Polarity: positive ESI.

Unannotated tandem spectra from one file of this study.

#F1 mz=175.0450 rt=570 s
119.0191 : 999, 137.0297 : 417, 101.0085 : 70, 133.0348 : 66

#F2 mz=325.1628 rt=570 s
325.1630 : 999, 267.2713 : 6, 176.9449 : 5, 120.8364 : 5, 94.8757 : 5

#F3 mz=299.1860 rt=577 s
185.0297 : 999, 169.0348 : 825, 153.0399 : 557, 171.0140 : 500, 155.0192 : 137, 167.0191 : 134, 153.0036 : 71, 151.0241 : 58, 235.1181 : 49

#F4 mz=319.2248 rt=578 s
319.2247 : 999, 301.2143 : 385, 233.0366 : 276, 231.0786 : 200, 301.2933 : 127, 175.0156 : 114, 283.2839 : 101, 283.0388 : 30, 203.8611 : 30, 314.2777 : 27, 148.9322 : 27, 234.0402 : 26, 288.0515 : 25, 101.9716 : 25, 82.9882 : 24, 104.9350 : 22

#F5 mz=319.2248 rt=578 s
319.2247 : 999, 301.2143 : 385, 233.0366 : 276, 231.0786 : 200, 301.2933 : 127, 175.0156 : 114, 283.2839 : 101, 283.0388 : 30, 203.8611 : 30, 314.2777 : 27, 148.9322 : 27, 234.0402 : 26, 288.0515 : 25, 101.9716 : 25, 82.9882 : 24, 104.9350 : 22

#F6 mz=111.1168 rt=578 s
83.0856 : 999, 111.1169 : 924

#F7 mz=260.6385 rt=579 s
104.1068 : 999, 184.0733 : 423, 172.9520 : 333, 80.0661 : 219

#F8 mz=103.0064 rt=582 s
88.9910 : 999, 90.0597 : 505

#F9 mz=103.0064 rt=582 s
88.9910 : 999, 90.0597 : 505

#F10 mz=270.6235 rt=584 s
228.9787 : 999, 172.9522 : 964, 210.9678 : 337, 240.0970 : 264, 136.9312 : 257, 154.9420 : 254, 246.9892 : 222, 250.2426 : 157, 126.0697 : 156, 176.1221 : 153, 82.0454 : 148

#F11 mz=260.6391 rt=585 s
184.0736 : 999, 104.1070 : 748, 240.0992 : 273, 131.0015 : 204, 149.0119 : 170, 166.7903 : 149, 178.0503 : 143, 228.9796 : 132, 116.9512 : 116, 76.9495 : 107

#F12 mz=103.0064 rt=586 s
88.9910 : 999

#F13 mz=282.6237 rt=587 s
172.9522 : 999, 228.9784 : 691, 177.0076 : 608, 210.9684 : 548, 104.1071 : 462, 177.0338 : 452, 109.1014 : 402, 88.9334 : 397, 93.9398 : 394

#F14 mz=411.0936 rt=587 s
86.0964 : 999, 345.2095 : 690, 163.0159 : 687, 399.2827 : 453, 204.8798 : 433, 152.0736 : 409

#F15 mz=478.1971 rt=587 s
337.2738 : 999, 460.1865 : 97, 306.2793 : 90, 450.2022 : 82, 478.1971 : 64, 263.2371 : 44

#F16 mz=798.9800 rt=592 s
104.1070 : 999, 539.3127 : 175, 184.0734 : 66, 509.7766 : 62, 502.3297 : 59, 539.8152 : 44, 86.0964 : 40

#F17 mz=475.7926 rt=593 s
280.1488 : 999, 104.1071 : 927, 184.0736 : 674, 473.1974 : 344, 449.2571 : 342, 392.6685 : 226, 450.1176 : 206, 443.3463 : 196, 290.7191 : 181, 123.9280 : 179, 107.8679 : 176, 420.9980 : 175, 279.2401 : 174, 125.8443 : 166, 154.9694 : 158, 121.1057 : 154, 93.0854 : 150, 112.0771 : 150

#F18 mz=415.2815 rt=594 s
415.2819 : 999, 397.3094 : 26, 351.3047 : 22, 369.3173 : 20, 151.0755 : 19, 351.1857 : 18, 95.0857 : 17, 280.1492 : 16, 366.0596 : 15, 271.2067 : 15, 225.7823 : 14, 185.0997 : 13, 287.2664 : 13, 395.6523 : 13, 104.0217 : 12, 180.9701 : 12

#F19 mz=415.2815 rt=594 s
415.2819 : 999, 397.3094 : 26, 351.3047 : 22, 369.3173 : 20, 151.0755 : 19, 351.1857 : 18, 95.0857 : 17, 280.1492 : 16, 366.0596 : 15, 271.2067 : 15, 225.7823 : 14, 185.0997 : 13, 287.2664 : 13, 395.6523 : 13, 104.0217 : 12, 180.9701 : 12

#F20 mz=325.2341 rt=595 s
325.2344 : 999

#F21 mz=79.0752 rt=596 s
76.8079 : 999

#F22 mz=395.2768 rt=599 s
395.2771 : 999

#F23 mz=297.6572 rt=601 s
268.1483 : 999, 277.1546 : 832, 104.1070 : 651, 240.0999 : 485, 184.0736 : 316, 296.0576 : 314, 169.0456 : 133, 288.1604 : 104, 158.0391 : 103, 215.9752 : 81, 86.0369 : 65, 122.9743 : 64, 114.8450 : 62

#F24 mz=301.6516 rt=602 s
104.1070 : 999, 184.0732 : 834, 240.1003 : 603, 290.8274 : 518, 82.0182 : 411

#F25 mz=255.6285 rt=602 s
177.0071 : 999, 195.0173 : 510, 98.9755 : 298, 116.9860 : 290, 134.9968 : 284, 195.1384 : 140, 136.9125 : 81, 209.0342 : 70, 158.9966 : 68, 77.0462 : 64, 242.9191 : 63, 108.8726 : 60, 202.2198 : 60

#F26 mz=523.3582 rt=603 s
184.0735 : 999, 185.0769 : 226, 104.1070 : 67, 86.0965 : 47

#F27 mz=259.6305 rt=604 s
228.2323 : 999, 180.1878 : 442, 91.0739 : 408, 174.9365 : 407, 128.9892 : 386

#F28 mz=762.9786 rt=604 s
104.1071 : 999, 515.3132 : 187, 515.8150 : 56, 478.3294 : 47, 485.7761 : 42

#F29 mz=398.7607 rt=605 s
337.2043 : 999, 319.1937 : 431, 338.2076 : 225, 86.0962 : 135, 320.1973 : 89, 351.2195 : 55, 360.2209 : 51, 355.2141 : 51, 331.2155 : 42

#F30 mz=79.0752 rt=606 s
79.0212 : 999, 78.5354 : 810

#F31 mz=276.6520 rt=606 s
233.9647 : 999, 104.1070 : 836, 184.0737 : 762, 216.1006 : 429, 129.1719 : 419, 125.9153 : 393

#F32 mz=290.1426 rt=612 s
240.0999 : 999, 184.0735 : 396, 104.1069 : 286, 82.8975 : 234, 284.9026 : 227, 228.0964 : 209, 117.9912 : 204

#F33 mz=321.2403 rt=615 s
321.2408 : 999, 274.9758 : 32, 179.1432 : 29, 292.9859 : 17, 142.8154 : 9, 257.1817 : 9, 177.1760 : 7, 318.3037 : 7, 188.1287 : 7, 173.1716 : 7, 146.1939 : 6, 90.1118 : 6

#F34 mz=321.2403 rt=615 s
321.2408 : 999, 274.9758 : 32, 179.1432 : 29, 292.9859 : 17, 142.8154 : 9, 257.1817 : 9, 177.1760 : 7, 318.3037 : 7, 188.1287 : 7, 173.1716 : 7, 146.1939 : 6, 90.1118 : 6

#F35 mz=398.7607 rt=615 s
337.2043 : 999, 319.1938 : 383, 338.2078 : 119, 86.0963 : 118, 355.2148 : 53, 320.1970 : 49, 351.2198 : 48, 331.2148 : 44

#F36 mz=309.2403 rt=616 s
309.2406 : 999, 181.0862 : 16, 217.0175 : 12, 197.0283 : 12, 292.9719 : 11, 201.8332 : 11, 77.0062 : 11, 112.9314 : 11

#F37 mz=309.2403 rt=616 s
309.2406 : 999, 181.0862 : 16, 217.0175 : 12, 197.0283 : 12, 292.9719 : 11, 201.8332 : 11, 77.0062 : 11, 112.9314 : 11

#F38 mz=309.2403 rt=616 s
309.2406 : 999, 181.0862 : 16, 217.0175 : 12, 197.0283 : 12, 292.9719 : 11, 201.8332 : 11, 77.0062 : 11, 112.9314 : 11

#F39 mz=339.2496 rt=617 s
339.2500 : 999, 191.7420 : 19, 151.6121 : 16, 236.3482 : 16, 188.1427 : 15, 163.9282 : 15

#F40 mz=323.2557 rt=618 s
164.2334 : 999, 200.1089 : 881, 275.4064 : 804, 193.4697 : 786, 79.1655 : 760, 108.6890 : 727, 78.2930 : 689

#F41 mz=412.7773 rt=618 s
337.2055 : 999, 319.1946 : 532, 338.2089 : 189, 86.0965 : 139, 320.1978 : 87, 347.1878 : 67, 351.2215 : 65, 341.2367 : 63, 403.8003 : 61, 355.2163 : 58, 360.2204 : 49, 339.2227 : 48

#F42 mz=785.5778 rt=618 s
184.0733 : 999, 185.0767 : 260, 186.0776 : 130, 86.0964 : 46

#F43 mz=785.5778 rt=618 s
184.0733 : 999, 185.0767 : 260, 186.0776 : 130, 86.0964 : 46

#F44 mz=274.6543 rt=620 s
184.0736 : 999, 240.0991 : 487, 104.1071 : 459, 149.0121 : 287, 87.8847 : 215

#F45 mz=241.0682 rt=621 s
152.9694 : 999, 170.9799 : 404, 134.9967 : 385, 116.9859 : 360, 98.9755 : 341, 134.9589 : 240, 194.9806 : 82, 113.0447 : 59, 201.9797 : 57, 105.0015 : 49

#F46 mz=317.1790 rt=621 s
317.1793 : 999, 317.0574 : 10

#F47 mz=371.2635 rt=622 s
371.2635 : 999, 362.2583 : 928, 362.7599 : 438, 264.2680 : 110, 87.0439 : 77, 363.2616 : 69, 198.9679 : 62, 240.0304 : 60, 312.2892 : 59, 258.0409 : 53, 184.0731 : 52, 252.1488 : 47, 248.1461 : 42, 86.0963 : 38

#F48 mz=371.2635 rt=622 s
371.2635 : 999, 362.2583 : 928, 362.7599 : 438, 264.2680 : 110, 87.0439 : 77, 363.2616 : 69, 198.9679 : 62, 240.0304 : 60, 312.2892 : 59, 258.0409 : 53, 184.0731 : 52, 252.1488 : 47, 248.1461 : 42, 86.0963 : 38

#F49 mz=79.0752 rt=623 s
79.0211 : 999

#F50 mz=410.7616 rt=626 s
343.1947 : 999, 361.2051 : 183, 86.0964 : 100, 344.1981 : 62

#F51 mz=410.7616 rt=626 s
343.1947 : 999, 361.2051 : 183, 86.0964 : 100, 344.1981 : 62

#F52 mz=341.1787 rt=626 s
341.1790 : 999, 201.0435 : 711, 155.0380 : 382, 211.0643 : 359, 241.0760 : 342, 146.9965 : 341, 223.0632 : 255, 202.0510 : 234, 149.0128 : 216, 251.0950 : 214, 123.0120 : 206, 115.9781 : 196, 184.1184 : 182, 209.0855 : 181, 95.0856 : 179, 128.9862 : 179, 229.0749 : 177, 133.9891 : 166, 97.9415 : 141

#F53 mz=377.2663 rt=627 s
317.1791 : 999, 335.1896 : 620, 335.1548 : 169, 146.9965 : 100, 353.1638 : 89, 227.0953 : 40

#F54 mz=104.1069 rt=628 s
104.1071 : 999, 91.0562 : 6

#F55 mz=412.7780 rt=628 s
337.2055 : 999, 319.1948 : 519, 86.0965 : 162, 338.2092 : 148, 351.2209 : 87, 320.1978 : 83, 403.7988 : 66, 360.2214 : 60, 341.2365 : 57, 355.2155 : 48, 175.0452 : 47

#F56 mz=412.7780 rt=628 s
337.2055 : 999, 319.1948 : 519, 86.0965 : 162, 338.2092 : 148, 351.2209 : 87, 320.1978 : 83, 403.7988 : 66, 360.2214 : 60, 341.2365 : 57, 355.2155 : 48, 175.0452 : 47

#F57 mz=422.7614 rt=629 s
367.1944 : 999, 86.0965 : 98, 419.2556 : 77, 368.1978 : 59

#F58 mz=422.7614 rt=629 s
367.1944 : 999, 86.0965 : 98, 419.2556 : 77, 368.1978 : 59

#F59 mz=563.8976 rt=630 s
478.3282 : 999, 337.2043 : 690, 319.1936 : 275, 479.3315 : 230, 338.2076 : 106, 502.3281 : 90, 351.2195 : 50, 360.2199 : 45, 320.1973 : 40

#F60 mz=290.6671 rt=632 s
219.0267 : 999, 168.2035 : 931, 120.1330 : 911, 128.9821 : 858, 82.0120 : 854, 268.2967 : 835, 93.8832 : 791

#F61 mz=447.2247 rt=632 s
208.9957 : 999, 313.2742 : 591, 190.9849 : 94, 331.1779 : 41, 233.0322 : 41, 165.0912 : 40

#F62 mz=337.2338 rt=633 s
337.2344 : 999, 189.0051 : 21, 239.0576 : 13, 203.0214 : 12

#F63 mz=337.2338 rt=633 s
337.2344 : 999, 189.0051 : 21, 239.0576 : 13, 203.0214 : 12
